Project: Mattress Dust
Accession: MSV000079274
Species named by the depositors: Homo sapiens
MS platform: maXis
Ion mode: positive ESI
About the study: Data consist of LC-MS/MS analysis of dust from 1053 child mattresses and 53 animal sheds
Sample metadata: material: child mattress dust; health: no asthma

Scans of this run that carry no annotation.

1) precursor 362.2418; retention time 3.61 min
weak (≤ 5 %) at m/z 361.177.
very strong (> 50 %) at m/z 362.242.

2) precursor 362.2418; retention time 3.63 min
very strong (> 50 %) at m/z 362.242.

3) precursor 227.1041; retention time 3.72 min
weak (≤ 5 %) at m/z 128.048 207.050.
medium (5–20 %) at m/z 100.992 153.055 180.069 182.078 183.076 200.090.
strong (20–50 %) at m/z 154.066 199.087.
very strong (> 50 %) at m/z 181.077.

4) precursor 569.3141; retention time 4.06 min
weak (≤ 5 %) at m/z 568.295.
very strong (> 50 %) at m/z 569.314.

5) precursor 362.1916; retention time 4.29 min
strong (20–50 %) at m/z 209.048 319.109.
very strong (> 50 %) at m/z 227.063 362.193.

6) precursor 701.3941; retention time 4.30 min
very strong (> 50 %) at m/z 701.393.

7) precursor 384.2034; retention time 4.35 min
strong (20–50 %) at m/z 384.702.
very strong (> 50 %) at m/z 384.203.

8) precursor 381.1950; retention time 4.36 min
strong (20–50 %) at m/z 174.074 183.082 233.069 251.080 262.128 263.880 265.879 277.092 303.111 321.124 359.186.
very strong (> 50 %) at m/z 381.198.

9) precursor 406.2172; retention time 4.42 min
weak (≤ 5 %) at m/z 404.212.
medium (5–20 %) at m/z 133.090.
very strong (> 50 %) at m/z 406.217.

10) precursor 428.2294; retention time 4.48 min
weak (≤ 5 %) at m/z 426.717.
medium (5–20 %) at m/z 425.213 425.725 426.220.
very strong (> 50 %) at m/z 428.231.

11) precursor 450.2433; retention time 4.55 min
medium (5–20 %) at m/z 447.736.
very strong (> 50 %) at m/z 450.243.

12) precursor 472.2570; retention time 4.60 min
weak (≤ 5 %) at m/z 133.087 144.076 177.113.
medium (5–20 %) at m/z 469.749.
very strong (> 50 %) at m/z 472.257.

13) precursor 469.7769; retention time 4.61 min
strong (20–50 %) at m/z 221.136 447.236.
very strong (> 50 %) at m/z 144.076 177.112 196.089.

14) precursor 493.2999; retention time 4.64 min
strong (20–50 %) at m/z 133.089 144.078 177.115.
very strong (> 50 %) at m/z 491.253 491.762 493.295.

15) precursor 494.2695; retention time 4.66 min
weak (≤ 5 %) at m/z 166.088 492.763.
medium (5–20 %) at m/z 133.086 491.265 491.767.
very strong (> 50 %) at m/z 494.269.

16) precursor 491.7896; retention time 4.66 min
strong (20–50 %) at m/z 240.109.
very strong (> 50 %) at m/z 133.087 144.074 177.113.

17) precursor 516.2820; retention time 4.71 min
weak (≤ 5 %) at m/z 133.085 144.074 177.112 233.075 513.272.
very strong (> 50 %) at m/z 516.283.

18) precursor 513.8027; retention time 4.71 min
very strong (> 50 %) at m/z 133.088 144.075 166.093 479.252.

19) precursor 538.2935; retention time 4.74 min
weak (≤ 5 %) at m/z 133.085 144.077 153.023 166.091 177.112 536.295.
medium (5–20 %) at m/z 535.283 535.789.
very strong (> 50 %) at m/z 538.295.

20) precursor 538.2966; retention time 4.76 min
weak (≤ 5 %) at m/z 144.076 535.787.
very strong (> 50 %) at m/z 538.294.

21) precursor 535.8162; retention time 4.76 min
very strong (> 50 %) at m/z 166.092.

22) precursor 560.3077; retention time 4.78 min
weak (≤ 5 %) at m/z 166.088 557.297 557.796.
medium (5–20 %) at m/z 133.086.
very strong (> 50 %) at m/z 560.308.

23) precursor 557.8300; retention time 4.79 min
very strong (> 50 %) at m/z 133.085 144.075 177.111 265.164.

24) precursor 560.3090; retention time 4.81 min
medium (5–20 %) at m/z 153.019 177.112 557.302.
very strong (> 50 %) at m/z 560.309.

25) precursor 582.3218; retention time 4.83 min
weak (≤ 5 %) at m/z 133.085 144.076 166.089 177.113 221.137 579.313 579.815.
very strong (> 50 %) at m/z 582.321.

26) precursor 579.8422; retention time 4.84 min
very strong (> 50 %) at m/z 133.086 166.091.

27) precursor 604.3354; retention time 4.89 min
weak (≤ 5 %) at m/z 144.079.
very strong (> 50 %) at m/z 604.335.

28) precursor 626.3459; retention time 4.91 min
weak (≤ 5 %) at m/z 144.078.
medium (5–20 %) at m/z 177.114.
very strong (> 50 %) at m/z 626.349.

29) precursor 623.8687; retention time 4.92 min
very strong (> 50 %) at m/z 166.092 177.112.

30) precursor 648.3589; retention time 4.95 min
medium (5–20 %) at m/z 144.076 645.848.
very strong (> 50 %) at m/z 648.359.
